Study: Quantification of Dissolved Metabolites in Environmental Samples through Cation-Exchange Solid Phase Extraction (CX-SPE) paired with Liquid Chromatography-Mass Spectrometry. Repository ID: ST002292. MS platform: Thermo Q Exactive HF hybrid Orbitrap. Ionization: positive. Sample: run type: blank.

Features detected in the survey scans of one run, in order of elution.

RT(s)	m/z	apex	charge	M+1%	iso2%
200	134.097	2.7e4	-	-	-
200	140.034	2.6e4	-	-	-
200	97.051	2.4e4	-	-	-
200	202.108	2.1e4	-	-	-
200	135.102	1.9e4	-	-	-
201	156.066	2.8e4	-	-	-
201	143.118	2.3e4	-	-	-
201	131.082	2.3e4	-	-	-
201	234.186	1.9e4	-	-	-
201	127.051	1.7e4	-	-	-
202	144.928	3.1e4	-	-	-
202	122.024	2.0e4	-	-	-
202	227.303	2.0e4	-	-	-
202	150.128	1.8e4	-	-	-
202	191.129	1.7e4	-	-	-
202	230.118	1.7e4	-	-	-
202	308.197	1.5e4	-	-	-
202	474.145	3.5e4	-	-	-
202	210.059	3.4e4	-	-	-
202	198.186	2.7e4	-	-	-
202	78.956	2.1e4	-	-	-
202	550.710	1.9e4	-	-	-
202	145.097	1.7e4	-	-	-
202	114.075	1.7e4	-	-	-
202	186.114	1.7e4	-	-	-
202	226.054	1.6e4	-	-	-
202	107.086	1.5e4	-	-	-
203	109.102	2.5e4	-	-	-
203	103.095	1.7e4	-	-	-
203	115.095	1.5e4	-	-	-
204	108.045	2.8e4	-	-	-
204	124.112	2.1e4	-	-	-
205	430.020	2.1e4	-	-	-
205	164.119	1.7e4	-	-	-
205	237.077	1.7e4	-	-	-
206	139.050	1.1e5	-	-	-
206	198.149	2.4e4	-	-	-
206	268.155	2.1e4	-	-	-
206	193.159	1.8e4	-	-	-
207	150.113	8.3e4	-	-	-
208	183.113	2.1e4	-	-	-
208	232.062	1.9e4	-	-	-
208	316.176	1.8e4	-	-	-
209	137.082	2.5e4	-	-	-
209	175.098	2.4e4	-	-	-
209	252.138	2.1e4	-	-	-
209	67.030	1.8e4	-	-	-
210	155.082	3.7e4	-	-	-
210	227.184	2.1e4	-	-	-
210	114.067	1.9e4	-	-	-
211	314.180	1.7e4	-	-	-
211	89.060	1.6e4	-	-	-
212	163.039	2.0e4	-	-	-
212	89.080	1.8e4	-	-	-
213	255.112	5.7e4	-	-	-
213	407.051	2.7e4	-	-	-
213	73.066	2.4e4	-	-	-
213	318.301	2.3e4	-	-	-
214	398.126	3.1e4	-	-	-
214	168.066	2.5e4	-	-	-
214	182.118	2.4e4	-	-	-
214	121.076	2.4e4	-	-	-
214	103.095	2.3e4	-	-	-
214	220.170	2.1e4	-	-	-
214	111.081	2.0e4	-	-	-
214	180.109	1.8e4	-	-	-
214	358.234	1.5e4	-	-	-
215	371.093	3.7e4	-	-	-
215	126.078	3.0e4	-	-	-
215	198.186	2.9e4	-	-	-
215	225.123	2.3e4	-	-	-
215	246.134	2.2e4	-	-	-
215	177.114	2.1e4	-	-	-
215	227.298	1.9e4	-	-	-
215	256.264	1.9e4	-	-	-
215	371.328	1.6e4	-	-	-
216	215.103	2.4e4	-	-	-
216	143.118	2.1e4	-	-	-
216	209.013	2.1e4	-	-	-
216	163.087	2.0e4	-	-	-
216	230.085	1.9e4	-	-	-
216	164.093	1.9e4	-	-	-
216	135.044	1.8e4	-	-	-
216	240.142	1.6e4	-	-	-
216	125.079	5.5e4	-	-	-
216	178.987	2.4e4	-	-	-
216	78.956	2.4e4	-	-	-
216	183.102	2.3e4	-	-	-
216	217.108	2.3e4	-	-	-
216	158.118	2.3e4	-	-	-
216	141.114	2.2e4	-	-	-
216	172.097	2.2e4	-	-	-
216	280.170	2.1e4	-	-	-
216	108.056	2.0e4	-	-	-
216	452.322	1.9e4	-	-	-
216	167.155	1.8e4	-	-	-
216	354.337	1.7e4	-	-	-
216	388.197	1.6e4	-	-	-
217	479.119	9.9e4	1	19	-
217	550.710	2.9e4	-	-	-
217	536.166	2.2e4	-	-	-
217	207.124	2.2e4	-	-	-
217	185.129	2.1e4	-	-	-
217	244.118	2.0e4	-	-	-
217	130.006	2.0e4	-	-	-
217	194.129	1.7e4	-	-	-
217	288.145	1.7e4	-	-	-
217	370.187	1.6e4	-	-	-
218	95.050	2.6e4	-	-	-
218	211.294	2.5e4	-	-	-
218	163.123	2.2e4	-	-	-
218	406.204	1.9e4	-	-	-
219	445.667	3.1e4	-	-	-
219	139.098	2.9e4	-	-	-
219	170.078	2.5e4	-	-	-
220	106.053	8.1e4	-	-	-
220	313.997	3.8e4	-	-	-
220	109.102	2.6e4	-	-	-
220	355.103	2.2e4	-	-	-
220	152.119	1.7e4	-	-	-
221	97.085	3.3e4	-	-	-
221	151.033	2.4e4	-	-	-
221	108.045	2.3e4	-	-	-
221	474.145	2.3e4	-	-	-
221	277.155	2.3e4	-	-	-
221	134.097	2.0e4	-	-	-
221	132.056	1.9e4	-	-	-
221	337.185	1.9e4	-	-	-
221	461.274	1.8e4	-	-	-
221	180.113	1.8e4	-	-	-
221	406.057	1.7e4	-	-	-
221	170.097	1.7e4	-	-	-
221	217.090	1.5e4	-	-	-
222	117.066	2.1e4	-	-	-
222	281.150	2.0e4	-	-	-
222	115.051	1.7e4	-	-	-
222	371.229	1.7e4	-	-	-
222	216.067	1.7e4	-	-	-
223	65.027	5.3e4	-	-	-
224	421.234	2.6e4	-	-	-
224	226.054	1.8e4	-	-	-
224	422.203	1.7e4	-	-	-
225	257.152	8.6e4	-	-	-
225	173.100	7.6e4	-	-	-
225	197.983	4.5e4	-	-	-
225	340.123	2.6e4	-	-	-
225	590.064	2.6e4	-	-	-
225	108.056	2.3e4	-	-	-
225	164.119	2.0e4	-	-	-
225	453.191	1.7e4	-	-	-
226	126.055	5.5e4	-	-	-
226	86.097	2.4e4	-	-	-
226	299.161	2.1e4	-	-	-
226	344.229	2.0e4	-	-	-
227	485.065	6.3e4	-	-	-
227	346.119	4.5e4	-	-	-
227	174.107	2.9e4	-	-	-
227	308.197	2.2e4	-	-	-
227	121.076	2.1e4	-	-	-
227	117.067	1.8e4	-	-	-
227	180.066	1.5e4	-	-	-
227	165.139	1.5e4	-	-	-
228	273.976	6.0e4	-	-	-
228	315.003	4.3e4	-	-	-
228	696.152	2.9e4	-	-	-
228	493.328	2.4e4	-	-	-
228	247.166	2.2e4	-	-	-
228	416.215	2.1e4	-	-	-
228	218.212	1.8e4	-	-	-
228	152.107	1.8e4	-	-	-
230	292.015	5.2e4	-	-	-
230	153.077	2.3e4	-	-	-
230	73.066	2.0e4	-	-	-
230	445.384	5.4e4	-	-	-
230	99.064	2.7e4	-	-	-
230	277.155	2.5e4	-	-	-
230	209.103	2.5e4	-	-	-
230	436.343	2.5e4	-	-	-
230	383.134	2.4e4	-	-	-
230	256.264	2.2e4	-	-	-
230	154.087	2.1e4	-	-	-
230	88.022	2.1e4	-	-	-
230	163.123	1.9e4	-	-	-
231	102.055	9.6e4	-	-	-
231	136.040	4.1e4	-	-	-
231	261.160	2.2e4	-	-	-
231	392.192	1.8e4	-	-	-
231	140.959	1.7e4	-	-	-
231	246.134	1.6e4	-	-	-
232	145.097	4.3e4	-	-	-
232	366.211	2.6e4	-	-	-
232	154.050	2.3e4	-	-	-
232	100.040	1.8e4	-	-	-
232	124.112	1.7e4	-	-	-
232	141.139	1.6e4	-	-	-
233	111.045	2.2e4	-	-	-
233	289.176	2.0e4	-	-	-
233	190.098	1.9e4	-	-	-
233	245.079	1.7e4	-	-	-
234	132.102	9.7e4	-	-	-
234	143.118	1.9e4	-	-	-
234	149.060	1.7e4	-	-	-
235	258.280	1.6e4	-	-	-
236	167.118	2.0e4	-	-	-
236	288.207	1.5e4	-	-	-
237	99.068	1.1e5	-	-	-
237	366.052	7.1e4	-	-	-
237	411.110	4.5e4	-	-	-
237	315.301	4.0e4	-	-	-
237	445.667	3.2e4	-	-	-
237	244.264	3.1e4	-	-	-
237	268.155	2.4e4	-	-	-
237	115.095	1.9e4	-	-	-
237	183.113	1.9e4	-	-	-
237	177.114	1.8e4	-	-	-
237	302.139	1.6e4	-	-	-
238	424.105	1.1e5	-	-	-
238	84.045	5.5e4	-	-	-
238	327.159	3.1e4	-	-	-
238	540.536	2.6e4	-	-	-
238	506.040	2.3e4	-	-	-
238	314.180	2.2e4	-	-	-
238	281.150	2.1e4	-	-	-
238	134.097	2.0e4	-	-	-
238	165.139	1.8e4	-	-	-
238	289.249	1.7e4	-	-	-
239	258.170	1.0e5	-	-	-
239	128.071	4.1e4	-	-	-
239	294.033	3.7e4	-	-	-
239	208.170	2.7e4	-	-	-
239	154.087	2.6e4	-	-	-
239	117.068	2.3e4	-	-	-
239	111.081	1.8e4	-	-	-
239	331.187	1.6e4	-	-	-
239	370.234	1.5e4	-	-	-
240	230.248	8.7e4	-	-	-
240	369.102	1.9e4	-	-	-
240	127.051	1.8e4	-	-	-
240	384.979	1.7e4	-	-	-
240	227.184	1.6e4	-	-	-
241	216.096	2.9e4	-	-	-
241	78.956	2.3e4	-	-	-
241	245.113	2.2e4	-	-	-
241	680.996	2.1e4	-	-	-
241	416.215	2.1e4	-	-	-
241	202.108	1.8e4	-	-	-
242	255.207	2.0e4	-	-	-
242	288.145	2.0e4	-	-	-
242	227.289	1.8e4	-	-	-
242	358.234	1.7e4	-	-	-
243	105.045	1.1e5	-	-	-
243	161.005	3.4e4	-	-	-
243	198.149	2.4e4	-	-	-
243	277.155	2.3e4	-	-	-
243	82.946	2.2e4	-	-	-
243	233.915	2.2e4	-	-	-
243	149.060	1.9e4	-	-	-
243	216.124	1.9e4	-	-	-
244	506.206	2.7e4	-	-	-
244	67.030	1.7e4	-	-	-
245	139.076	1.8e4	-	-	-
245	232.062	1.8e4	-	-	-
245	94.053	1.7e4	-	-	-
245	380.174	7.3e4	-	-	-
245	235.913	2.2e4	-	-	-
245	191.129	2.0e4	-	-	-
245	181.034	2.0e4	-	-	-
245	328.202	1.8e4	-	-	-
245	657.256	1.8e4	-	-	-
246	257.152	1.1e5	-	-	-
246	205.097	3.3e4	-	-	-
246	297.181	3.2e4	-	-	-
246	144.081	3.0e4	-	-	-
246	106.066	2.7e4	-	-	-
246	340.123	2.7e4	-	-	-
246	590.064	2.6e4	-	-	-
246	144.102	2.4e4	-	-	-
246	261.122	2.1e4	-	-	-
246	109.102	2.0e4	-	-	-
246	121.076	2.0e4	-	-	-
246	100.051	1.8e4	-	-	-
246	189.020	1.8e4	-	-	-
246	91.042	1.7e4	-	-	-
246	147.092	1.7e4	-	-	-
247	96.056	7.9e4	-	-	-
247	112.062	6.3e4	-	-	-
247	80.949	4.9e4	-	-	-
247	120.056	4.3e4	-	-	-
247	172.097	3.1e4	-	-	-
247	452.322	2.2e4	-	-	-
247	258.243	2.1e4	-	-	-
247	86.097	2.0e4	-	-	-
247	202.217	1.9e4	-	-	-
247	141.139	1.9e4	-	-	-
247	192.175	1.7e4	-	-	-
247	220.170	1.7e4	-	-	-
248	111.064	1.7e4	-	-	-
248	177.114	1.7e4	-	-	-
248	135.067	1.7e4	-	-	-
249	319.055	1.9e4	-	-	-
249	105.075	1.6e4	-	-	-
250	207.124	2.4e4	-	-	-
250	141.114	2.3e4	-	-	-
250	103.095	1.8e4	-	-	-
251	101.080	1.6e4	-	-	-
252	532.440	3.5e4	-	-	-
252	163.087	2.3e4	-	-	-
252	182.118	2.3e4	-	-	-
252	114.067	2.2e4	-	-	-
252	261.160	1.8e4	-	-	-
253	126.078	3.5e4	-	-	-
253	461.140	2.9e4	-	-	-
253	140.144	2.2e4	-	-	-
253	240.143	1.8e4	-	-	-
253	339.265	1.5e4	-	-	-
254	280.170	2.6e4	-	-	-
254	180.114	2.2e4	-	-	-
254	226.054	2.1e4	-	-	-
254	251.223	2.0e4	-	-	-
254	382.201	2.0e4	-	-	-
254	370.187	1.9e4	-	-	-
254	337.185	1.6e4	-	-	-
255	140.071	1.8e4	-	-	-
255	115.095	1.8e4	-	-	-
256	82.053	2.5e4	-	-	-
256	98.080	1.5e4	-	-	-
257	89.080	2.6e4	-	-	-
257	410.184	1.7e4	-	-	-
257	210.185	1.6e4	-	-	-
258	67.030	2.0e4	-	-	-
258	108.045	1.9e4	-	-	-
259	98.084	9.7e4	-	-	-
259	247.166	2.3e4	-	-	-
259	255.207	1.8e4	-	-	-
260	202.108	2.2e4	-	-	-
260	143.118	2.2e4	-	-	-
260	220.170	2.1e4	-	-	-
260	268.155	2.1e4	-	-	-
260	152.071	1.9e4	-	-	-
260	105.070	1.9e4	-	-	-
260	370.234	1.8e4	-	-	-
260	164.119	1.7e4	-	-	-
260	167.155	1.6e4	-	-	-
260	173.140	3.2e4	-	-	-
261	423.121	2.9e4	-	-	-
261	318.301	2.6e4	-	-	-
261	100.087	2.4e4	-	-	-
261	398.995	1.9e4	-	-	-
261	244.119	1.6e4	-	-	-
261	420.332	1.5e4	-	-	-
262	505.121	2.7e4	-	-	-
262	226.054	2.2e4	-	-	-
262	294.134	2.1e4	-	-	-
262	663.454	2.0e4	-	-	-
262	218.212	2.0e4	-	-	-
262	134.097	1.9e4	-	-	-
262	410.375	1.8e4	-	-	-
263	405.200	9.1e4	1	27	-
263	550.710	2.7e4	-	-	-
263	110.080	2.3e4	-	-	-
263	314.180	2.2e4	-	-	-
263	167.118	2.1e4	-	-	-
263	103.095	1.9e4	-	-	-
263	102.056	1.8e4	-	-	-
263	289.249	1.7e4	-	-	-
264	292.036	9.4e4	-	-	-
264	398.126	3.6e4	-	-	-
264	358.163	3.1e4	-	-	-
264	192.066	2.9e4	-	-	-
264	139.098	2.4e4	-	-	-
264	252.138	2.3e4	-	-	-
264	410.184	2.3e4	-	-	-
264	61.062	2.1e4	-	-	-
264	302.139	1.7e4	-	-	-
264	392.192	1.7e4	-	-	-
264	397.398	1.6e4	-	-	-
265	286.202	2.3e4	-	-	-
265	354.337	2.2e4	-	-	-
265	126.055	2.0e4	-	-	-
265	358.234	1.9e4	-	-	-
265	240.143	1.5e4	-	-	-
266	198.113	3.4e4	-	-	-
266	452.323	2.2e4	-	-	-
266	163.123	1.7e4	-	-	-
267	282.030	5.4e4	-	-	-
267	406.057	2.6e4	-	-	-
267	209.013	2.1e4	-	-	-
267	209.129	2.0e4	-	-	-
267	111.081	1.8e4	-	-	-
267	137.082	1.7e4	-	-	-
267	401.208	1.7e4	-	-	-
268	277.155	2.0e4	-	-	-
268	88.022	1.8e4	-	-	-
269	268.155	2.0e4	-	-	-
269	245.079	1.9e4	-	-	-
269	158.118	1.8e4	-	-	-
269	225.123	1.8e4	-	-	-
269	215.088	1.6e4	-	-	-
269	139.076	1.6e4	-	-	-
270	319.055	2.0e4	-	-	-
